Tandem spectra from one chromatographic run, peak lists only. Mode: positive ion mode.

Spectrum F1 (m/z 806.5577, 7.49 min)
* 806.5592,100
* 777.5381,55
* 778.0396,36
* 804.5420,18
* 804.2077,14
* 804.8749,13
* 778.5406,11
* 789.5310,3
* 779.0411,3
* 789.8679,2
* 157.0953,2
* 771.5343,1
* 790.2016,1
* 755.8441,1

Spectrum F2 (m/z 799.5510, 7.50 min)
* 799.5502,100
* 775.1892,15
* 774.8574,13
* 775.5234,11
* 775.8603,6
* 741.1660,5
* 740.8314,4
* 157.0964,4
* 755.8417,4
* 755.5091,3
* 741.5023,3
* 776.1855,3
* 796.5091,2
* 780.5161,2
* 795.8653,2
* 796.9946,2
* 796.8438,2
* 741.8413,2

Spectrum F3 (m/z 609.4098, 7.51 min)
* 609.4087,100
* 590.0612,2
* 590.3951,2
* 590.7281,1
* 117.0584,1

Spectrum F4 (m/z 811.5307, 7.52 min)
* 777.5352,100
* 778.0370,84
* 778.5390,43
* 808.0614,29
* 807.5611,20
* 779.0396,17
* 809.2124,13
* 809.5460,13
* 808.8776,11
* 808.5620,10
* 789.8639,9
* 809.8778,8
* 789.5306,7
* 790.2002,7
* 779.5404,5
* 790.5317,4
* 807.0563,3
* 809.0621,2

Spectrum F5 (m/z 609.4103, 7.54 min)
* 609.4102,100
* 590.0637,1
* 117.0597,1
* 590.4008,1

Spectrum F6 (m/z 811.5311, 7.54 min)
* 777.5367,100
* 778.0383,81
* 808.0623,45
* 778.5406,43
* 807.5607,34
* 809.5464,21
* 809.2132,20
* 779.0399,18
* 808.5648,16
* 808.8791,15
* 809.8791,11
* 789.8660,11
* 789.5318,8
* 790.1987,6
* 779.5428,5
* 807.0592,4
* 809.0636,4
* 790.5380,4

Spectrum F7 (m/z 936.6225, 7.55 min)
* 902.6274,100
* 903.1290,86
* 903.6317,48
* 904.1318,20
* 932.6523,16
* 933.1532,14
* 901.6218,10
* 902.1202,9
* 904.6312,7
* 933.6523,4
* 936.6304,3
* 932.1526,3
* 778.0340,3
* 872.5916,2
* 850.5858,2
* 873.6000,2
* 905.1362,2
* 887.2635,2

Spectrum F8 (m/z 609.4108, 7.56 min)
* 609.4106,100
* 447.2885,1

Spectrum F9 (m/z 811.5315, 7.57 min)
* 808.0637,100
* 777.5375,98
* 778.0385,80
* 807.5618,76
* 778.5388,47
* 809.2131,46
* 809.5490,40
* 808.8801,36
* 808.5653,34
* 809.8835,24
* 779.0419,17
* 789.8658,13
* 789.5320,10
* 790.1975,10
* 809.0676,9
* 807.0599,8
* 790.5354,5
* 779.5417,5

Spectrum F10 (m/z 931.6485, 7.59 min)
* 931.6497,100
* 902.6288,49
* 903.1309,36
* 903.6310,15
* 906.6137,6
* 872.5895,5
* 906.9445,5
* 872.9255,4
* 904.1335,4
* 906.2795,4
* 872.2567,4
* 901.6187,3
* 873.2584,3
* 806.5591,3
* 907.2812,3
* 902.1239,3
* 807.0617,2
* 887.6076,2

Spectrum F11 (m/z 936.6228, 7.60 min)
* 902.6277,100
* 903.1298,92
* 903.6306,54
* 932.6526,41
* 933.1545,29
* 904.1334,23
* 933.6558,11
* 904.6329,8
* 902.1193,7
* 901.6214,6
* 932.1512,6
* 934.1605,3

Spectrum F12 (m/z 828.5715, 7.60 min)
* 828.5718,100
* 809.2153,12
* 808.8792,9
* 824.8895,9
* 809.5469,8
* 824.5617,8
* 775.1898,8
* 774.8547,5
* 775.5257,5
* 809.8820,4
* 804.5413,4
* 825.2241,3
* 810.2115,3
* 775.8586,2
* 826.1954,2
* 825.5314,2
* 824.2176,2
* 825.8578,2

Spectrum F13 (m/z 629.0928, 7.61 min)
* 629.0922,100
* 609.4099,23
* 609.7444,19
* 610.0795,11
* 610.4124,4
* 608.7378,2
* 609.0739,1
* 610.7490,1
* 117.0594,1
* 627.4133,1
* 175.1070,1

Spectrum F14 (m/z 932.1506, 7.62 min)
* 932.1509,100
* 902.6277,42
* 903.1290,33
* 903.6315,14
* 930.6422,11
* 906.6114,5
* 904.1339,5
* 906.9454,4
* 872.5869,4
* 906.2758,4
* 872.9222,3
* 907.2812,3
* 902.1232,2
* 901.6171,2
* 807.0612,2
* 872.2534,2
* 806.5548,2
* 873.2593,2

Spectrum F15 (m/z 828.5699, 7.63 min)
* 828.5715,100
* 809.2162,15
* 808.8806,13
* 809.5494,10
* 824.8900,8
* 824.5602,7
* 774.8532,6
* 775.1911,5
* 775.5266,5
* 809.8821,5
* 825.2244,4
* 775.8542,2
* 810.2126,2
* 825.5552,2
* 804.5432,2
* 824.2266,2
* 825.5217,2
* 157.0950,2

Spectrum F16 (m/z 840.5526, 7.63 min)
* 806.5586,100
* 807.0599,78
* 807.5610,44
* 808.0632,18
* 837.0844,13
* 838.5631,11
* 836.5845,10
* 838.8982,9
* 838.2290,8
* 808.5641,6
* 837.5842,5
* 823.8895,4
* 823.5560,3
* 809.5483,2

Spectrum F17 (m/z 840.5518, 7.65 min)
* 806.5573,100
* 807.0590,83
* 807.5599,45
* 808.0624,18
* 837.0839,16
* 836.5825,13
* 838.5646,8
* 837.5840,6
* 808.5638,6
* 838.8962,5
* 838.2300,5
* 794.5345,3
* 823.5540,2
* 809.5509,2

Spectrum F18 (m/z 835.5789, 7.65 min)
* 835.5787,100
* 806.5570,56
* 807.0590,39
* 807.5604,15
* 809.2117,14
* 809.5461,10
* 809.8816,6
* 808.8797,4
* 775.1915,3
* 774.8555,3
* 775.5217,3
* 808.0619,3
* 810.2148,2
* 766.5437,2
* 157.0957,2
* 800.5535,2
* 833.5531,1
* 775.8517,1

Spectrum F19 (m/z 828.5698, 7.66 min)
* 828.5684,100
* 809.2117,25
* 808.8785,18
* 809.5448,16
* 824.8904,9
* 809.8807,8
* 775.1901,7
* 774.8529,5
* 824.5588,5
* 825.2214,5
* 775.5240,4
* 810.2163,3
* 825.5240,3
* 157.0959,2
* 775.8582,2
* 804.5393,2
* 804.8776,2
* 810.5499,2

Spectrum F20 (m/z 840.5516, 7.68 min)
* 806.5576,100
* 807.0584,83
* 807.5610,45
* 837.0840,28
* 836.5820,24
* 808.0625,18
* 837.5844,10
* 838.5630,6
* 808.5628,5
* 838.2292,4
* 838.8961,3
* 838.0839,3
* 836.0812,3
* 794.5369,3
* 794.1990,2
* 809.5482,2
* 823.5501,2
* 794.8748,2

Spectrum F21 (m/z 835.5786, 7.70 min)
* 835.5786,100
* 806.5573,26
* 807.0591,18
* 809.5463,7
* 809.2136,6
* 807.5609,6
* 809.8799,3
* 808.8773,2
* 808.0608,1
* 157.0954,1
* 775.1869,1
* 810.2125,1
* 833.5568,1
* 794.5377,1
* 794.2029,1
* 779.8614,1
* 813.8848,1
* 800.5620,1

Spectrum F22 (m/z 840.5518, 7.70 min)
* 806.5568,100
* 807.0585,83
* 807.5590,46
* 837.0830,41
* 836.5817,35
* 808.0621,17
* 837.5838,16
* 808.5623,6
* 838.5635,5
* 838.0850,5
* 836.0812,4
* 794.8715,4
* 838.2247,4
* 794.5382,3
* 838.8955,3
* 794.2025,3
* 809.5501,3

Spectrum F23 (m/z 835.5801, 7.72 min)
* 835.5795,100
* 806.5583,15
* 807.0593,12
* 809.2134,5
* 809.5493,4
* 807.5607,4
* 809.8818,2
* 808.8777,2
* 157.0956,1
* 814.2155,1
* 810.2169,1
* 833.5552,1
* 808.0650,1
* 833.8942,1
* 813.8859,1
* 794.5385,1
* 794.2040,1
* 814.5504,1

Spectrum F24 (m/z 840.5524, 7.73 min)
* 806.5582,100
* 807.0607,84
* 837.0841,74
* 836.5835,65
* 807.5606,48
* 837.5859,26
* 808.0634,17
* 836.0801,8
* 838.0878,8
* 794.5388,7
* 838.5667,6
* 808.5643,5
* 838.8912,5
* 794.8719,5
* 794.2055,5
* 838.2269,4
* 814.2200,4
* 814.5511,3

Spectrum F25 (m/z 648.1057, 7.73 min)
* 648.1058,100
* 629.0929,60
* 628.7578,55
* 629.4279,33
* 629.7607,12
* 628.0867,7
* 628.4197,6
* 630.0956,4
* 644.7686,3
* 644.4374,2
* 623.4132,1

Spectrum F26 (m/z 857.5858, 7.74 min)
* 857.5891,100
* 809.2114,8
* 808.8804,8
* 809.5457,6
* 828.5643,5
* 794.5336,4
* 809.8827,3
* 828.2281,3
* 828.8975,3
* 794.2025,2
* 794.8735,2
* 854.8788,2
* 854.5374,2
* 157.0968,2
* 854.2104,2
* 810.2165,2
* 813.8883,2
* 814.2224,1

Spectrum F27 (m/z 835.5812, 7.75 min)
* 835.5807,100
* 806.5600,7
* 807.0630,4
* 809.2151,3
* 809.5482,3
* 807.5612,2
* 809.8835,2
* 157.0961,2
* 808.8779,1
* 814.2158,1
* 813.8856,1
* 814.5509,1
* 810.2185,1
* 833.5589,1
* 813.5504,1
* 779.8622,1
* 779.5280,1
* 794.5383,1

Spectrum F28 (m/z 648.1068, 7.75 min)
* 648.1066,100
* 628.7592,51
* 629.0934,46
* 629.4284,27
* 629.7608,10
* 628.0880,5
* 628.4224,5
* 630.0956,2
* 644.7717,1
* 644.4412,1

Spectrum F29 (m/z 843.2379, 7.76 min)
* 843.2379,100
* 806.5589,77
* 807.0599,67
* 807.5623,38
* 808.0660,14
* 794.5386,12
* 794.2022,8
* 794.8749,7
* 823.8903,6
* 795.2070,5
* 808.5630,5
* 824.2183,3
* 823.5543,3
* 814.2145,3
* 839.8655,3
* 813.8853,2
* 840.1966,2
* 760.5112,2

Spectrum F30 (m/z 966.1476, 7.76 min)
* 931.6502,100
* 932.1520,91
* 932.6531,47
* 933.1553,21
* 962.1753,10
* 962.6793,7
* 933.6594,6
* 940.6383,6
* 931.1438,6
* 930.6434,5
* 940.9712,4
* 940.3026,3
* 961.6766,3
* 911.2845,3
* 941.3068,3
* 934.1579,2
* 906.6154,2
* 835.5802,2

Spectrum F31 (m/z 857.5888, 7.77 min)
* 857.5908,100
* 809.2148,7
* 808.8783,5
* 828.5597,5
* 809.5457,5
* 794.5391,4
* 794.8696,4
* 828.2269,4
* 794.1968,4
* 828.8984,3
* 813.8897,2
* 157.0959,2
* 854.5499,2
* 809.8904,2
* 829.2313,2
* 799.8705,2
* 838.5641,2
* 795.2092,2

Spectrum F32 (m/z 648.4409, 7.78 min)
* 648.4409,100
* 628.7584,41
* 629.0936,35
* 629.4280,22
* 629.7621,8
* 628.4202,2
* 630.0958,2
* 628.0854,2
* 646.7629,1

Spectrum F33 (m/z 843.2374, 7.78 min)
* 843.2375,100
* 806.5587,32
* 807.0613,30
* 807.5605,17
* 794.5375,14
* 794.8715,10
* 794.2057,7
* 808.0637,5
* 795.2079,5
* 823.5548,3
* 795.5432,3
* 823.8859,3
* 780.5530,3
* 813.5529,3
* 808.5656,2
* 840.5350,2
* 813.8822,2
* 819.2196,2

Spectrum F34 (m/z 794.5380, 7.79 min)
* 794.5386,100
* 770.5187,6
* 770.1865,4
* 770.8573,4
* 745.8392,4
* 774.8538,3
* 746.1716,3
* 775.1903,3
* 745.5074,3
* 741.1687,3
* 747.7394,3
* 628.7537,3
* 775.5240,2
* 771.1845,2
* 773.7683,2
* 792.7463,2
* 769.5128,2
* 747.4914,2

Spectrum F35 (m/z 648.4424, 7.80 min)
* 648.4418,100
* 628.7604,28
* 629.0944,25
* 629.4293,14
* 629.7612,5
* 630.0984,2
* 628.4203,1
* 628.0880,1
* 646.7632,1
* 117.0598,1

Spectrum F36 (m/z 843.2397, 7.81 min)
* 843.2390,100
* 806.5582,14
* 807.0610,11
* 794.5397,10
* 794.8740,9
* 794.2064,8
* 807.5607,7
* 780.5660,5
* 795.2117,5
* 813.8847,5
* 808.0662,4
* 814.2196,4
* 779.8624,3
* 813.5486,3
* 840.5292,3
* 824.5518,2
* 779.5286,2
* 823.8914,2

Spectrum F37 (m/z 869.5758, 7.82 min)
* 835.5813,100
* 836.0836,82
* 836.5850,45
* 866.1086,18
* 837.0855,18
* 865.6057,15
* 843.2388,15
* 843.5738,14
* 843.9079,9
* 866.6064,6
* 842.9062,6
* 837.5891,5
* 813.8831,4
* 847.9103,4
* 844.2414,3
* 813.5535,3
* 848.2464,3
* 828.5618,3

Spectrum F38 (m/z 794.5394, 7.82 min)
* 794.5391,100
* 770.5219,6
* 745.8409,5
* 770.1857,4
* 770.8574,4
* 746.1790,3
* 745.5076,3
* 740.8313,3
* 791.5163,3
* 775.1965,2
* 771.1963,2
* 790.8688,2
* 791.8505,2
* 774.8561,2
* 741.5016,2
* 792.7482,2
* 751.5012,2
* 741.1714,2

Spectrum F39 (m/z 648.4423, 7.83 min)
* 648.4416,100
* 628.7593,17
* 629.0947,15
* 629.4290,9
* 629.7628,3
* 630.0977,1
* 628.4178,1
* 628.0884,1
* 447.2881,1

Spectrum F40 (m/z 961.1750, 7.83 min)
* 961.1741,100
* 931.6500,24
* 932.1534,21
* 959.6630,15
* 932.6537,9
* 933.1585,3
* 835.5836,2
* 940.6356,2
* 836.0859,2
* 940.9724,2
* 911.2861,2
* 877.2641,2
* 836.5852,2
* 876.9293,1
* 877.5914,1
* 930.6422,1
* 117.0603,1
* 924.1389,1

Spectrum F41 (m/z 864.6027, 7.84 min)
* 864.6028,100
* 835.5807,51
* 836.0831,33
* 862.5858,31
* 862.9208,26
* 862.2515,21
* 836.5841,13
* 843.2411,11
* 843.5741,9
* 842.9050,7
* 843.9052,5
* 837.0852,3
* 780.5602,2
* 813.8877,2
* 809.2135,2
* 829.5807,2
* 809.5460,2
* 814.2223,2

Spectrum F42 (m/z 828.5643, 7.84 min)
* 828.5635,100
* 157.0958,7
* 779.8632,6
* 809.2162,6
* 779.5260,6
* 808.8763,5
* 809.5462,4
* 780.1959,4
* 99.0459,3
* 215.1422,3
* 810.0398,3
* 780.5331,3
* 770.1821,3
* 206.1185,2
* 809.7943,2
* 810.2842,2
* 809.8818,2
* 429.2770,2

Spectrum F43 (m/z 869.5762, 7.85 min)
* 835.5811,100
* 836.0829,79
* 836.5845,46
* 866.1078,25
* 865.6057,24
* 837.0870,18
* 843.5729,10
* 843.2399,10
* 866.6086,8
* 837.5881,5
* 843.9088,5
* 847.9094,4
* 813.8876,4
* 848.2444,4
* 814.2193,3
* 842.9036,3
* 813.5511,3
* 828.5658,3

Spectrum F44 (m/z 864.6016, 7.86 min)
* 864.6009,100
* 835.5787,38
* 862.5854,30
* 836.0816,27
* 862.9186,24
* 862.2502,20
* 836.5834,10
* 843.2375,8
* 843.5706,5
* 842.9034,5
* 843.9065,3
* 837.0852,2
* 780.5590,2
* 813.8925,2
* 157.0958,2
* 847.9081,1
* 813.5494,1
* 814.2194,1

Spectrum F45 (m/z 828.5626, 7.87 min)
* 828.5626,100
* 779.8589,7
* 157.0954,6
* 779.5267,5
* 780.1935,4
* 808.8776,3
* 809.2118,3
* 780.5320,3
* 809.5436,3
* 177.0932,2
* 804.5432,2
* 99.0459,2
* 810.0392,2
* 804.2082,2
* 215.1443,2
* 770.5220,2
* 825.5412,2
* 206.1188,2

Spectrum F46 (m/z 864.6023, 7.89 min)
* 864.6021,100
* 862.5859,29
* 835.5804,26
* 862.2515,23
* 862.9193,23
* 836.0826,18
* 836.5842,7
* 843.2380,5
* 843.5743,3
* 842.9048,3
* 780.5643,3
* 843.9046,2
* 813.8853,2
* 813.5497,2
* 157.0958,2
* 837.0905,2
* 814.2214,2
* 861.9177,1

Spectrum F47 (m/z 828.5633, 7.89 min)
* 828.5623,100
* 779.8635,8
* 157.0961,7
* 779.5264,6
* 780.1983,4
* 804.2133,3
* 804.5389,3
* 809.2136,2
* 825.5410,2
* 99.0464,2
* 780.5347,2
* 804.8769,2
* 809.7908,2
* 808.8876,2
* 809.5469,2
* 799.2042,2
* 780.8673,2
* 810.0336,2

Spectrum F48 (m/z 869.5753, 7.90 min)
* 835.5804,100
* 836.0824,86
* 866.1082,56
* 865.6058,51
* 836.5850,50
* 837.0866,20
* 866.6060,19
* 813.8853,11
* 847.9107,10
* 843.2377,10
* 848.2424,9
* 843.5687,8
* 847.5751,7
* 814.2198,7
* 837.5844,6
* 865.1056,6
* 867.1072,5
* 813.5532,5

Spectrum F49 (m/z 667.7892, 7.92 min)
* 667.7883,100
* 648.1060,84
* 648.4413,78
* 648.7747,47
* 649.1102,18
* 647.7686,8
* 647.4337,7
* 649.4447,6
* 664.4405,2

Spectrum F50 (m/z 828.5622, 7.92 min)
* 828.5620,100
* 779.8660,9
* 780.1991,7
* 779.5269,5
* 157.0954,5
* 804.2046,4
* 804.5417,3
* 780.5328,3
* 804.8734,3
* 809.5432,3
* 809.7874,2
* 809.2194,2
* 810.0341,2
* 808.8805,2
* 648.4396,2
* 799.2119,2
* 798.8799,2
* 825.5220,2

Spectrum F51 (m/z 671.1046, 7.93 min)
* 648.1066,100
* 648.4410,98
* 667.7887,96
* 668.1237,72
* 648.7755,55
* 667.4538,38
* 668.4583,31
* 649.1094,26
* 668.7903,12
* 647.7707,11
* 647.4338,10
* 649.4451,9
* 669.1252,4
* 649.7805,3

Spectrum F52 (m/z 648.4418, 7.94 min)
* 648.4413,100
* 628.7589,1
* 629.0943,1
* 629.4269,1
* 447.2874,1

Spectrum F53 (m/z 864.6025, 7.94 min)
* 864.6022,100
* 862.5862,25
* 862.9196,20
* 862.2513,18
* 835.5814,5
* 836.0818,4
* 813.8840,2
* 836.5840,2
* 157.0960,2
* 843.2369,1
* 847.9099,1
* 847.5775,1
* 813.5522,1
* 814.2178,1
* 843.5676,1
* 842.9013,1
* 848.2454,1
* 814.5534,1

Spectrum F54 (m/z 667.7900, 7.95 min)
* 667.7884,100
* 648.4409,59
* 648.1063,57
* 648.7750,33
* 649.1097,13
* 647.7687,5
* 647.4366,4
* 649.4418,4
* 664.4365,1

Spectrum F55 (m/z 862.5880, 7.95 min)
* 862.5853,100
* 813.8871,13
* 814.2216,9
* 859.1044,8
* 813.5494,8
* 157.0961,8
* 859.6030,4
* 814.5558,4
* 843.5756,4
* 843.2386,4
* 858.5920,4
* 835.5768,3
* 842.9040,3
* 859.5439,3
* 833.2346,3
* 206.1189,2
* 780.5602,2
* 814.8898,2

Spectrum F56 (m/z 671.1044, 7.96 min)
* 667.7893,100
* 648.1064,72
* 648.4416,72
* 668.1232,67
* 648.7756,40
* 667.4541,36
* 668.4572,32
* 649.1100,18
* 668.7933,11
* 649.4437,6
* 647.4352,5
* 647.7692,5
* 669.1254,4
* 649.7775,2

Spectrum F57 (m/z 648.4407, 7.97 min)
* 648.4402,100
* 629.0911,1

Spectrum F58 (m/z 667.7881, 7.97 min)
* 667.7875,100
* 648.1052,50
* 648.4404,47
* 648.7752,25
* 649.1098,10
* 649.4432,3
* 647.7680,3
* 647.4332,2
* 666.1070,1

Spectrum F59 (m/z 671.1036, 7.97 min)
* 667.7877,100
* 668.1220,71
* 648.4396,63
* 648.1049,61
* 667.4529,37
* 648.7744,36
* 668.4558,32
* 649.1086,15
* 668.7912,11
* 649.4420,6
* 669.1255,4
* 647.7675,4
* 647.4323,3

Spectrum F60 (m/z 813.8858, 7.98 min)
* 813.8840,100
* 794.5396,5
* 789.8658,5
* 765.5172,4
* 648.4437,4
* 790.2012,3
* 765.1868,3
* 789.5333,3
* 794.2013,3
* 648.7717,3
* 648.1029,3
* 764.8516,3
* 794.8713,2
* 777.0189,2
* 798.7781,2
* 776.5178,2
* 760.5096,2
* 773.2648,2

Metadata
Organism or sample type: Paenibacillus
Mass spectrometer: impact HD
Preparation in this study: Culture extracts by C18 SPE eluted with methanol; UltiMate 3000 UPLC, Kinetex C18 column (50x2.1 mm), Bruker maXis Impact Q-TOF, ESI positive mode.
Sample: time: 48 h; material: bacterial culture extract; medium: BHI; treatment: no additive
Title: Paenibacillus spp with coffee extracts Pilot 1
